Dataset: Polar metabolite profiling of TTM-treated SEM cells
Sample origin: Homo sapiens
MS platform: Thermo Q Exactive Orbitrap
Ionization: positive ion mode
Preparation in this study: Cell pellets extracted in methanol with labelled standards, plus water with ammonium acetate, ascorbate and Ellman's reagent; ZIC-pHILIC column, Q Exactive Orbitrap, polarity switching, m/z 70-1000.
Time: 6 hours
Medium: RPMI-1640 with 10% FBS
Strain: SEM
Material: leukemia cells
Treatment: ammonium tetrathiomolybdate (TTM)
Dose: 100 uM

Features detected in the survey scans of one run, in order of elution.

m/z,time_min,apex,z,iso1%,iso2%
706.593,3.08,1.3e5,-,-,-
170.045,3.09,6.1e5,-,-,-
108.045,3.09,4.3e5,-,-,-
505.983,3.09,2.1e5,-,-,-
136.087,3.09,1.6e5,-,-,-
161.071,3.09,1.4e5,-,-,-
187.072,3.11,4.5e5,-,-,-
800.617,3.11,1.4e5,-,-,-
185.082,3.13,7.4e5,-,-,-
835.606,3.13,2.2e5,-,-,-
204.124,3.13,1.8e5,-,-,-
219.077,3.13,1.5e5,-,-,-
704.524,3.13,1.5e5,-,-,-
117.114,3.13,1.4e5,-,-,-
794.569,3.13,1.3e5,-,-,-
184.109,3.13,1.3e5,-,-,-
533.352,3.13,1.3e5,-,-,-
833.590,3.15,2.0e5,-,-,-
253.119,3.15,1.7e5,-,-,-
468.390,3.15,1.4e5,-,-,-
223.072,3.15,1.2e5,-,-,-
291.253,3.15,1.1e5,-,-,-
311.074,3.17,5.7e5,-,-,-
482.907,3.17,4.9e5,-,-,-
195.077,3.17,4.0e5,-,-,-
193.061,3.17,2.5e5,-,-,-
794.607,3.17,2.1e5,-,-,-
126.066,3.17,2.0e5,-,-,-
142.050,3.17,1.9e5,-,-,-
128.071,3.17,1.7e5,-,-,-
136.062,3.17,1.4e5,-,-,-
716.559,3.17,1.3e5,-,-,-
369.352,3.17,1.2e5,-,-,-
347.145,3.19,7.1e5,-,-,-
119.061,3.19,4.4e5,-,-,-
208.109,3.19,4.0e5,-,-,-
267.098,3.19,3.2e5,-,-,-
159.158,3.19,2.8e5,-,-,-
198.088,3.19,2.3e5,-,-,-
910.851,3.19,2.0e5,-,-,-
748.580,3.19,1.9e5,-,-,-
394.290,3.19,1.8e5,-,-,-
307.077,3.19,1.6e5,-,-,-
863.630,3.19,1.5e5,-,-,-
239.176,3.19,1.3e5,-,-,-
287.124,3.19,1.3e5,-,-,-
72.081,3.21,3.0e5,-,-,-
462.363,3.21,2.8e5,-,-,-
773.590,3.21,2.3e5,-,-,-
383.219,3.21,2.2e5,-,-,-
731.579,3.21,2.1e5,-,-,-
748.618,3.21,1.8e5,-,-,-
249.087,3.21,1.8e5,-,-,-
254.066,3.21,1.7e5,-,-,-
143.155,3.21,1.5e5,-,-,-
87.400,3.21,1.5e5,-,-,-
84.064,3.21,1.5e5,-,-,-
87.399,3.21,1.5e5,-,-,-
248.113,3.21,1.4e5,-,-,-
377.163,3.23,5.2e5,-,-,-
172.116,3.23,3.6e5,-,-,-
211.108,3.23,3.3e5,-,-,-
166.098,3.23,2.8e5,-,-,-
401.185,3.23,2.0e5,-,-,-
751.547,3.23,1.9e5,-,-,-
332.150,3.23,1.9e5,-,-,-
140.127,3.23,1.9e5,-,-,-
269.175,3.23,1.6e5,-,-,-
472.917,3.23,1.6e5,-,-,-
445.384,3.23,1.5e5,-,-,-
837.619,3.23,1.4e5,-,-,-
403.306,3.23,1.2e5,-,-,-
193.078,3.25,9.8e5,-,-,-
208.082,3.25,8.8e5,-,-,-
343.131,3.25,8.1e5,1,23,-
311.034,3.25,3.4e5,-,-,-
192.082,3.25,2.7e5,-,-,-
169.061,3.25,2.3e5,-,-,-
288.070,3.25,2.2e5,-,-,-
773.626,3.25,2.0e5,-,-,-
351.026,3.25,1.9e5,-,-,-
90.092,3.25,1.7e5,-,-,-
289.066,3.27,8.7e5,-,-,-
476.005,3.27,8.5e5,-,-,-
599.059,3.27,6.5e5,-,-,-
662.023,3.27,5.4e5,-,-,-
254.103,3.27,2.4e5,-,-,-
489.002,3.27,2.3e5,-,-,-
524.373,3.27,2.0e5,-,-,-
159.150,3.27,1.9e5,-,-,-
279.097,3.27,1.9e5,-,-,-
756.554,3.27,1.8e5,-,-,-
142.087,3.27,1.6e5,-,-,-
366.047,3.27,1.6e5,-,-,-
342.135,3.27,1.6e5,-,-,-
180.077,3.27,1.6e5,-,-,-
234.077,3.29,6.2e5,-,-,-
367.044,3.29,5.1e5,-,-,-
459.995,3.29,4.1e5,-,-,-
226.071,3.29,3.4e5,-,-,-
346.071,3.29,3.3e5,-,-,-
357.130,3.29,2.7e5,-,-,-
502.042,3.29,2.1e5,-,-,-
258.117,3.29,2.0e5,-,-,-
896.851,3.29,1.8e5,-,-,-
192.066,3.29,1.7e5,-,-,-
176.092,3.29,1.4e5,-,-,-
699.001,3.29,1.3e5,-,-,-
545.060,3.31,3.4e5,-,-,-
89.108,3.31,2.2e5,-,-,-
214.108,3.31,2.2e5,-,-,-
707.542,3.31,2.1e5,-,-,-
421.319,3.31,1.8e5,-,-,-
208.061,3.31,1.7e5,-,-,-
408.369,3.31,1.5e5,-,-,-
113.067,3.32,8.8e5,-,-,-
111.056,3.32,7.0e5,-,-,-
185.104,3.32,5.3e5,-,-,-
270.316,3.32,4.8e5,-,-,-
121.040,3.32,3.8e5,-,-,-
263.070,3.32,3.8e5,-,-,-
217.119,3.32,3.7e5,-,-,-
770.606,3.32,1.7e5,-,-,-
112.095,3.32,1.7e5,-,-,-
293.196,3.32,1.5e5,-,-,-
128.090,3.34,7.5e5,-,-,-
152.071,3.34,5.7e5,-,-,-
488.009,3.34,3.4e5,-,-,-
86.060,3.34,3.0e5,-,-,-
113.066,3.34,2.8e5,-,-,-
154.074,3.34,2.4e5,-,-,-
341.045,3.34,1.9e5,-,-,-
132.102,3.34,1.8e5,-,-,-
522.357,3.34,1.8e5,-,-,-
305.142,3.34,1.8e5,-,-,-
452.396,3.34,1.5e5,-,-,-
285.108,3.36,7.3e5,-,-,-
211.089,3.36,6.3e5,-,-,-
894.854,3.36,5.5e5,-,-,-
91.054,3.36,2.8e5,-,-,-
175.054,3.36,2.5e5,-,-,-
241.119,3.36,2.5e5,-,-,-
900.861,3.36,2.0e5,-,-,-
142.621,3.36,2.0e5,-,-,-
125.108,3.36,1.7e5,-,-,-
172.061,3.36,1.3e5,-,-,-
87.623,3.36,1.3e5,-,-,-
382.071,3.38,6.8e5,-,-,-
532.017,3.38,6.0e5,-,-,-
354.076,3.38,3.6e5,-,-,-
166.050,3.38,2.2e5,-,-,-
228.269,3.38,2.0e5,-,-,-
663.025,3.38,1.9e5,-,-,-
297.109,3.40,2.9e5,-,-,-
600.062,3.40,2.4e5,-,-,-
384.296,3.40,1.7e5,-,-,-
122.080,3.40,1.2e5,-,-,-
113.068,3.42,9.6e5,-,-,-
160.043,3.42,4.7e5,-,-,-
113.077,3.42,4.6e5,-,-,-
184.181,3.42,3.0e5,-,-,-
176.071,3.42,2.5e5,-,-,-
157.170,3.42,2.2e5,-,-,-
118.123,3.42,2.1e5,-,-,-
116.071,3.42,2.1e5,-,-,-
135.056,3.42,2.1e5,-,-,-
193.002,3.42,1.9e5,-,-,-
528.912,3.42,1.8e5,-,-,-
388.255,3.42,1.8e5,-,-,-
388.394,3.42,1.6e5,-,-,-
109.040,3.42,1.5e5,-,-,-
523.957,3.44,9.4e5,-,-,-
446.005,3.44,8.8e5,-,-,-
185.099,3.44,7.7e5,-,-,-
428.952,3.44,4.3e5,-,-,-
210.077,3.44,3.8e5,-,-,-
171.085,3.44,3.5e5,-,-,-
412.938,3.44,3.5e5,-,-,-
242.114,3.44,3.3e5,-,-,-
147.092,3.44,3.3e5,-,-,-
114.078,3.44,2.6e5,-,-,-
253.082,3.44,2.6e5,-,-,-
260.113,3.44,2.3e5,-,-,-
229.200,3.44,2.1e5,-,-,-
282.098,3.44,2.0e5,-,-,-
731.607,3.44,1.9e5,-,-,-
835.605,3.44,1.8e5,-,-,-
139.039,3.44,1.8e5,-,-,-
183.113,3.44,1.7e5,-,-,-
203.082,3.44,1.7e5,-,-,-
87.399,3.44,1.5e5,-,-,-
141.103,3.44,1.4e5,-,-,-
147.056,3.46,3.2e5,-,-,-
237.049,3.46,2.3e5,-,-,-
157.069,3.46,1.6e5,-,-,-
846.907,3.48,7.1e5,1,37,40
122.072,3.48,6.1e5,-,-,-
238.072,3.48,2.8e5,-,-,-
113.078,3.48,2.0e5,-,-,-
343.296,3.48,1.9e5,-,-,-
213.059,3.48,1.6e5,-,-,-
150.055,3.50,5.7e5,-,-,-
301.103,3.50,2.1e5,-,-,-
424.364,3.50,2.0e5,-,-,-
211.181,3.50,1.3e5,-,-,-
224.056,3.50,1.2e5,-,-,-
107.061,3.52,6.1e5,-,-,-
127.051,3.52,5.7e5,-,-,-
273.120,3.52,5.1e5,-,-,-
242.103,3.52,3.8e5,-,-,-
344.228,3.52,2.5e5,-,-,-
111.494,3.52,2.4e5,-,-,-
313.177,3.52,2.3e5,-,-,-
262.202,3.52,1.9e5,-,-,-
224.092,3.52,1.8e5,-,-,-
366.076,3.52,1.7e5,-,-,-
295.093,3.52,1.5e5,-,-,-
142.070,3.52,1.2e5,-,-,-
87.624,3.52,1.1e5,-,-,-
104.071,3.53,7.3e5,-,-,-
217.082,3.53,4.6e5,-,-,-
445.938,3.53,3.8e5,-,-,-
175.080,3.53,3.6e5,-,-,-
207.018,3.53,2.7e5,-,-,-
114.055,3.53,2.6e5,-,-,-
224.104,3.53,2.2e5,-,-,-
524.959,3.53,2.0e5,-,-,-
400.245,3.53,2.0e5,-,-,-
140.035,3.53,1.4e5,-,-,-
197.056,3.55,7.8e5,-,-,-
459.069,3.55,5.3e5,-,-,-
214.091,3.55,5.1e5,-,-,-
234.134,3.55,3.8e5,-,-,-
255.098,3.55,3.8e5,-,-,-
215.067,3.55,3.6e5,-,-,-
172.074,3.55,2.0e5,-,-,-
513.087,3.55,1.8e5,-,-,-
218.103,3.55,1.8e5,-,-,-
159.150,3.55,1.7e5,-,-,-
298.093,3.55,1.6e5,-,-,-
374.109,3.55,1.6e5,-,-,-
176.082,3.55,1.4e5,-,-,-
815.699,3.55,1.4e5,-,-,-
144.085,3.57,9.7e5,-,-,-
155.046,3.57,8.7e5,-,-,-
170.093,3.57,2.9e5,-,-,-
526.433,3.57,2.6e5,-,-,-
309.109,3.57,2.0e5,-,-,-
276.108,3.57,1.7e5,-,-,-
208.061,3.57,1.6e5,-,-,-
403.306,3.57,1.6e5,-,-,-
311.124,3.57,1.6e5,-,-,-
247.083,3.57,1.5e5,-,-,-
766.539,3.57,1.5e5,-,-,-
129.066,3.57,1.5e5,-,-,-
313.104,3.57,1.1e5,-,-,-
171.085,3.59,2.8e5,-,-,-
154.087,3.59,1.9e5,-,-,-
383.219,3.59,1.9e5,-,-,-
449.970,3.61,8.8e5,-,-,-
213.099,3.61,7.8e5,-,-,-
150.113,3.61,4.9e5,-,-,-
189.087,3.61,2.8e5,-,-,-
245.066,3.61,2.4e5,-,-,-
283.093,3.61,2.3e5,-,-,-
300.202,3.61,2.1e5,-,-,-
258.081,3.61,1.9e5,-,-,-
211.072,3.61,1.7e5,-,-,-
447.943,3.61,1.6e5,-,-,-
254.103,3.61,1.5e5,-,-,-
213.124,3.61,1.4e5,-,-,-
362.370,3.61,1.4e5,-,-,-
773.625,3.61,1.3e5,-,-,-
268.105,3.63,4.7e5,-,-,-
229.119,3.63,3.1e5,-,-,-
193.163,3.63,1.5e5,-,-,-
680.481,3.63,1.4e5,-,-,-
166.098,3.63,1.3e5,-,-,-
284.113,3.63,9.7e4,-,-,-
152.035,3.65,1.4e5,-,-,-
326.254,3.67,1.2e5,-,-,-
449.338,3.67,9.3e4,-,-,-
841.952,3.69,8.8e5,1,34,30
132.102,3.69,1.3e5,-,-,-
265.082,3.69,9.9e4,-,-,-
138.075,3.71,1.6e5,-,-,-
240.153,3.71,1.2e5,-,-,-
776.559,3.71,1.0e5,-,-,-
196.127,3.73,1.8e5,-,-,-
336.311,3.73,1.5e5,-,-,-
663.456,3.73,1.5e5,-,-,-
316.103,3.73,1.2e5,-,-,-
285.054,3.73,1.1e5,-,-,-
169.134,3.73,1.1e5,-,-,-
272.186,3.73,1.0e5,-,-,-
394.354,3.75,1.6e5,-,-,-
274.275,3.75,1.5e5,-,-,-
277.201,3.75,1.2e5,-,-,-
199.181,3.75,1.1e5,-,-,-
74.060,3.76,1.9e5,-,-,-
700.573,3.76,1.1e5,-,-,-
154.045,3.76,1.0e5,-,-,-
365.208,3.76,9.7e4,-,-,-
496.422,3.78,1.1e5,-,-,-
123.081,3.80,1.2e5,-,-,-
330.119,3.80,1.1e5,-,-,-
376.260,3.82,1.6e5,-,-,-
136.040,3.84,1.1e5,-,-,-
556.443,3.84,1.0e5,-,-,-
172.097,3.86,1.7e5,-,-,-
217.119,3.86,1.4e5,-,-,-
168.114,3.86,1.1e5,-,-,-
253.082,3.86,1.1e5,-,-,-
301.119,3.86,9.7e4,-,-,-
230.066,3.88,2.1e5,-,-,-
240.098,3.88,1.2e5,-,-,-
148.087,3.88,1.0e5,-,-,-
134.118,3.90,3.5e5,-,-,-
211.181,3.90,1.2e5,-,-,-
166.050,3.90,9.9e4,-,-,-
247.167,3.92,1.0e5,-,-,-
279.098,3.92,1.0e5,-,-,-
257.150,3.92,9.8e4,-,-,-
358.369,3.92,9.3e4,-,-,-
314.088,3.94,3.4e5,-,-,-
241.100,3.94,2.4e5,-,-,-
229.200,3.94,1.5e5,-,-,-
413.962,3.94,1.4e5,-,-,-
143.075,3.96,7.7e5,-,-,-
144.175,3.96,2.5e5,-,-,-
228.098,3.96,2.0e5,-,-,-
90.092,3.96,1.5e5,-,-,-
205.086,3.96,1.5e5,-,-,-
452.396,3.96,1.3e5,-,-,-
173.045,3.96,9.8e4,-,-,-
139.051,3.98,7.4e5,-,-,-
151.087,3.98,2.1e5,-,-,-
155.107,3.98,1.2e5,-,-,-
869.947,3.99,4.4e5,1,50,-
143.073,3.99,3.9e5,-,-,-
80.050,3.99,1.8e5,-,-,-
238.093,3.99,1.7e5,-,-,-
570.459,3.99,1.2e5,-,-,-
526.433,3.99,1.2e5,-,-,-
159.077,3.99,9.8e4,-,-,-
185.084,4.01,2.5e5,-,-,-
160.043,4.01,1.5e5,-,-,-
210.134,4.01,1.3e5,-,-,-
226.160,4.01,1.2e5,-,-,-
116.107,4.01,1.1e5,-,-,-
136.062,4.03,1.9e5,-,-,-
744.591,4.03,1.4e5,-,-,-
783.574,4.03,1.1e5,-,-,-
200.092,4.05,7.1e5,-,-,-
176.092,4.05,5.0e5,-,-,-
220.082,4.05,4.3e5,-,-,-
221.060,4.05,2.8e5,-,-,-
718.540,4.05,1.4e5,-,-,-
836.615,4.05,1.3e5,-,-,-
137.060,4.05,1.2e5,-,-,-
154.087,4.05,1.2e5,-,-,-
253.082,4.05,1.2e5,-,-,-
251.047,4.05,1.2e5,-,-,-
222.077,4.05,1.1e5,-,-,-
254.103,4.05,9.5e4,-,-,-
306.119,4.05,8.9e4,-,-,-
295.110,4.07,8.6e5,1,17,-
202.072,4.07,4.8e5,-,-,-
259.045,4.07,2.2e5,-,-,-
114.068,4.07,1.6e5,-,-,-
366.076,4.07,1.2e5,-,-,-
171.085,4.07,1.1e5,-,-,-
143.090,4.09,5.2e5,-,-,-
187.072,4.09,3.0e5,-,-,-
270.117,4.09,2.6e5,-,-,-
294.114,4.09,2.1e5,-,-,-
84.064,4.09,1.3e5,-,-,-
94.053,4.09,1.2e5,-,-,-
138.075,4.09,1.0e5,-,-,-
140.035,4.11,1.1e5,-,-,-
154.070,4.13,1.7e5,-,-,-
293.196,4.13,1.4e5,-,-,-
700.573,4.13,9.4e4,-,-,-
283.176,4.13,8.8e4,-,-,-
332.150,4.15,8.9e4,-,-,-
164.082,4.17,2.7e5,-,-,-
207.077,4.17,1.3e5,-,-,-
170.118,4.17,1.3e5,-,-,-
136.040,4.17,1.2e5,-,-,-
663.455,4.17,9.5e4,-,-,-
124.076,4.17,9.4e4,-,-,-
191.082,4.19,3.6e5,-,-,-
185.084,4.19,2.1e5,-,-,-
310.129,4.19,2.0e5,-,-,-
184.097,4.19,1.6e5,-,-,-
247.101,4.19,1.3e5,-,-,-
101.071,4.19,1.2e5,-,-,-
240.098,4.19,1.2e5,-,-,-
814.691,4.19,1.1e5,-,-,-
308.280,4.19,9.8e4,-,-,-
